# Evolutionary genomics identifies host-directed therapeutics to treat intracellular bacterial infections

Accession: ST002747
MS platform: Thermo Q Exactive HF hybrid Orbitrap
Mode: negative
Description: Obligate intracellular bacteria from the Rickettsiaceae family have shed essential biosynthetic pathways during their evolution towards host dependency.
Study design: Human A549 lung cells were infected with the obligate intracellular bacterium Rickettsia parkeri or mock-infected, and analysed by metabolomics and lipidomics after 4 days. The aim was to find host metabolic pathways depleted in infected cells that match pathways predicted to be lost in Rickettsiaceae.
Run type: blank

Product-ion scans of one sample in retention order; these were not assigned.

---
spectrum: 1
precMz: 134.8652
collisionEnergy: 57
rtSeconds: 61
mz: [134.8353,134.8652,134.8892,134.9017]
intensity: [17,999,14,5]

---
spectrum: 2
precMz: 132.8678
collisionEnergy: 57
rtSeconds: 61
mz: [56.0700,62.0151,67.0781,111.9526,132.8678]
intensity: [6,6,6,7,999]

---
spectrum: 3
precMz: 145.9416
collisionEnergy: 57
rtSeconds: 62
mz: [55.0789,90.3811,123.4982]
intensity: [916,999,963]

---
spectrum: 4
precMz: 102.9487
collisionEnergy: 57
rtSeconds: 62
mz: [60.1080]
intensity: [999]

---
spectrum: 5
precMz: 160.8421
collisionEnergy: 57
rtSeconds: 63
mz: [145.8904,160.8421]
intensity: [8,999]

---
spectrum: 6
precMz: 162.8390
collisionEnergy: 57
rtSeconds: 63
mz: [92.9958,118.9929,142.9931,162.8391]
intensity: [10,10,6,999]

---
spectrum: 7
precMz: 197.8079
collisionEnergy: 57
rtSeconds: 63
mz: [61.9883,154.1234,160.8421,162.8391,197.8079]
intensity: [38,41,375,999,822]

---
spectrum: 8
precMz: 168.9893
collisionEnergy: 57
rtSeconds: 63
mz: [59.9054,122.8939,124.8853,125.0971,168.9892]
intensity: [9,20,33,88,999]

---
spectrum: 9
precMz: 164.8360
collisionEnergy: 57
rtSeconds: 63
mz: [63.9949,121.0296,164.8361]
intensity: [7,9,999]

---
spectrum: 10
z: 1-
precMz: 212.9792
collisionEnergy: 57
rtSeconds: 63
mz: [63.9624,64.9702,121.0010,139.0821,168.9892,169.1599,192.9886,205.1447]
intensity: [62,41,25,25,999,34,32,28]

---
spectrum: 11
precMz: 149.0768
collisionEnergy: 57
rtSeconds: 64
mz: [121.0817,130.0599,149.0767]
intensity: [21,12,999]

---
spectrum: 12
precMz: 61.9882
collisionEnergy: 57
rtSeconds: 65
mz: [61.9882]
intensity: [999]
